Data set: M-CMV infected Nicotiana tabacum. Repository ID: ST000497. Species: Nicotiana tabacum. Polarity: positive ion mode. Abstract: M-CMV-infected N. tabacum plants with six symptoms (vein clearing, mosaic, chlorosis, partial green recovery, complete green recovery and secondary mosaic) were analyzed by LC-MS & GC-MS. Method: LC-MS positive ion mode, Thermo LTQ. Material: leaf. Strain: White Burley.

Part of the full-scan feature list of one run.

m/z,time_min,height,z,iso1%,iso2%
156.9,0.02,5.0e4,-,-,-
281.9,0.02,3.5e4,-,-,-
264.8,0.02,2.2e4,-,-,-
192.0,0.02,2.0e4,-,-,-
264.1,0.02,1.4e4,-,-,-
379.2,0.02,1.1e4,-,-,-
286.4,0.24,1.1e4,-,-,-
303.5,0.24,1.1e4,-,-,-
214.2,0.50,1.1e4,-,-,-
416.8,0.52,2.6e4,-,-,-
582.2,0.52,1.5e4,-,-,-
390.6,0.52,1.5e4,-,-,-
536.3,0.52,1.4e4,-,-,-
602.7,0.52,1.4e4,-,-,-
760.5,0.52,1.3e4,-,-,-
557.2,0.52,1.2e4,-,-,-
485.1,0.52,1.1e4,-,-,-
491.8,0.52,1.0e4,-,-,-
170.1,0.52,3.2e4,-,-,-
400.7,0.52,2.3e4,-,-,-
494.9,0.52,1.4e4,-,-,-
255.1,0.52,1.4e4,-,-,-
604.9,0.52,1.3e4,-,-,-
764.1,0.52,1.2e4,-,-,-
639.8,0.52,1.2e4,-,-,-
190.0,0.53,1.6e4,-,-,-
438.3,0.53,1.6e4,-,-,-
362.1,0.53,1.5e4,-,-,-
422.8,0.53,1.4e4,-,-,-
482.6,0.53,1.3e4,-,-,-
555.5,0.53,1.2e4,-,-,-
192.9,0.54,4.1e4,-,-,-
460.0,0.54,3.3e4,-,-,-
276.8,0.54,2.9e4,-,-,-
418.8,0.54,2.5e4,-,-,-
503.9,0.54,2.5e4,-,-,-
783.4,0.54,2.5e4,-,-,-
667.3,0.54,2.4e4,-,-,-
400.3,0.54,2.4e4,-,-,-
616.2,0.54,2.4e4,-,-,-
576.2,0.54,2.2e4,1,60,-
559.0,0.54,2.1e4,-,-,-
497.5,0.54,2.1e4,-,-,-
417.9,0.54,2.1e4,-,-,-
446.0,0.54,2.0e4,-,-,-
256.0,0.54,2.0e4,-,-,-
142.1,0.54,1.9e4,-,-,-
429.1,0.54,1.9e4,-,-,-
272.6,0.54,1.8e4,-,-,-
473.7,0.54,1.8e4,-,-,-
408.6,0.54,1.7e4,-,-,-
467.4,0.54,1.7e4,-,-,-
688.2,0.54,1.7e4,-,-,-
302.8,0.54,1.6e4,-,-,-
516.1,0.54,1.6e4,-,-,-
288.6,0.54,1.6e4,-,-,-
535.4,0.54,1.5e4,-,-,-
520.0,0.54,1.5e4,-,-,-
748.2,0.54,1.4e4,-,-,-
410.9,0.54,1.4e4,-,-,-
928.0,0.54,1.4e4,-,-,-
265.7,0.54,1.4e4,-,-,-
899.6,0.54,1.4e4,-,-,-
721.0,0.54,1.3e4,-,-,-
612.4,0.54,1.3e4,-,-,-
619.1,0.54,1.3e4,-,-,-
448.2,0.54,1.3e4,-,-,-
662.7,0.54,1.3e4,-,-,-
850.3,0.54,1.3e4,-,-,-
494.0,0.54,1.2e4,-,-,-
596.0,0.54,1.2e4,-,-,-
777.5,0.54,1.1e4,-,-,-
826.9,0.54,1.0e4,-,-,-
134.1,0.54,5.2e4,-,-,-
362.5,0.54,5.1e4,-,-,-
212.8,0.54,4.4e4,-,-,-
203.2,0.54,4.3e4,-,-,-
183.2,0.54,4.2e4,-,-,-
346.6,0.54,4.1e4,-,-,-
475.0,0.54,3.8e4,-,-,-
262.1,0.54,3.1e4,-,-,-
443.1,0.54,3.0e4,-,-,-
175.1,0.54,2.9e4,-,-,-
197.0,0.54,2.8e4,-,-,-
416.1,0.54,2.7e4,-,-,-
195.9,0.54,2.7e4,-,-,-
444.1,0.54,2.7e4,-,-,-
724.6,0.54,2.6e4,-,-,-
738.0,0.54,2.4e4,-,-,-
231.0,0.54,2.3e4,-,-,-
574.3,0.54,2.2e4,-,-,-
254.0,0.54,2.1e4,-,-,-
523.2,0.54,2.0e4,-,-,-
267.9,0.54,2.0e4,-,-,-
789.0,0.54,2.0e4,-,-,-
646.0,0.54,2.0e4,-,-,-
653.6,0.54,2.0e4,-,-,-
258.7,0.54,2.0e4,-,-,-
804.9,0.54,1.9e4,-,-,-
468.3,0.54,1.9e4,-,-,-
909.9,0.54,1.9e4,-,-,-
447.3,0.54,1.8e4,-,-,-
649.2,0.54,1.8e4,-,-,-
689.0,0.54,1.8e4,-,-,-
809.1,0.54,1.7e4,-,-,-
414.2,0.54,1.7e4,-,-,-
509.6,0.54,1.7e4,-,-,-
306.7,0.54,1.7e4,-,-,-
274.0,0.54,1.6e4,-,-,-
744.1,0.54,1.6e4,-,-,-
334.2,0.54,1.6e4,-,-,-
495.7,0.54,1.6e4,-,-,-
735.5,0.54,1.5e4,-,-,-
892.5,0.54,1.5e4,-,-,-
715.8,0.54,1.5e4,-,-,-
704.1,0.54,1.5e4,-,-,-
729.3,0.54,1.5e4,-,-,-
690.6,0.54,1.4e4,-,-,-
403.8,0.54,1.3e4,-,-,-
593.1,0.54,1.3e4,-,-,-
505.9,0.54,1.3e4,-,-,-
424.7,0.54,1.2e4,-,-,-
271.1,0.54,1.2e4,-,-,-
707.4,0.54,1.2e4,-,-,-
853.8,0.54,1.1e4,-,-,-
348.6,0.55,5.8e4,-,-,-
364.5,0.55,5.0e4,1,28,25
528.9,0.55,3.3e4,-,-,-
531.7,0.55,3.2e4,-,-,-
260.8,0.55,3.2e4,-,-,-
162.2,0.55,2.9e4,-,-,-
645.2,0.55,2.9e4,-,-,-
254.3,0.55,2.9e4,-,-,-
538.4,0.55,2.6e4,-,-,-
560.1,0.55,2.4e4,-,-,-
746.4,0.55,2.3e4,-,-,-
675.0,0.55,2.3e4,-,-,-
513.0,0.55,2.3e4,-,-,-
402.8,0.55,2.2e4,-,-,-
657.1,0.55,2.2e4,-,-,-
539.9,0.55,2.0e4,-,-,-
486.9,0.55,1.9e4,-,-,-
557.9,0.55,1.8e4,-,-,-
705.2,0.55,1.7e4,1,61,-
594.8,0.55,1.7e4,-,-,-
723.5,0.55,1.7e4,-,-,-
392.5,0.55,1.6e4,-,-,-
671.8,0.55,1.6e4,-,-,-
611.4,0.55,1.6e4,-,-,-
815.9,0.55,1.6e4,-,-,-
598.1,0.55,1.5e4,-,-,-
415.1,0.55,1.5e4,-,-,-
360.2,0.55,1.5e4,-,-,-
796.7,0.55,1.4e4,-,-,-
857.1,0.55,1.3e4,-,-,-
297.0,0.55,1.2e4,-,-,-
568.5,0.55,1.1e4,-,-,-
256.8,0.55,1.0e4,-,-,-
204.0,0.56,4.3e4,-,-,-
212.5,0.56,4.1e4,-,-,-
304.4,0.56,3.2e4,-,-,-
161.0,0.56,2.8e4,-,-,-
643.0,0.56,2.8e4,1,48,-
446.8,0.56,2.5e4,-,-,-
730.5,0.56,2.5e4,-,-,-
254.9,0.56,2.4e4,-,-,-
472.9,0.56,2.3e4,-,-,-
286.8,0.56,2.1e4,-,-,-
496.3,0.56,2.0e4,-,-,-
885.7,0.56,2.0e4,-,-,-
625.3,0.56,2.0e4,-,-,-
684.3,0.56,2.0e4,-,-,-
797.7,0.56,1.9e4,-,-,-
266.9,0.56,1.9e4,-,-,-
818.8,0.56,1.8e4,-,-,-
833.2,0.56,1.8e4,-,-,-
572.0,0.56,1.8e4,-,-,-
741.5,0.56,1.7e4,-,-,-
541.4,0.56,1.7e4,-,-,-
351.5,0.56,1.7e4,-,-,-
728.6,0.56,1.5e4,-,-,-
604.4,0.56,1.5e4,-,-,-
701.8,0.56,1.5e4,-,-,-
751.2,0.56,1.5e4,-,-,-
762.2,0.56,1.5e4,-,-,-
942.8,0.56,1.4e4,-,-,-
733.5,0.56,1.4e4,-,-,-
895.8,0.56,1.3e4,-,-,-
492.9,0.56,1.2e4,-,-,-
637.8,0.56,1.2e4,-,-,-
332.8,0.56,1.2e4,-,-,-
887.7,0.56,1.1e4,-,-,-
463.3,0.56,1.0e4,-,-,-
120.1,0.56,6.1e4,-,-,-
175.9,0.56,5.1e4,-,-,-
160.0,0.56,5.0e4,-,-,-
208.7,0.56,4.9e4,-,-,-
259.0,0.56,3.2e4,-,-,-
573.8,0.56,2.7e4,-,-,-
624.1,0.56,2.6e4,-,-,-
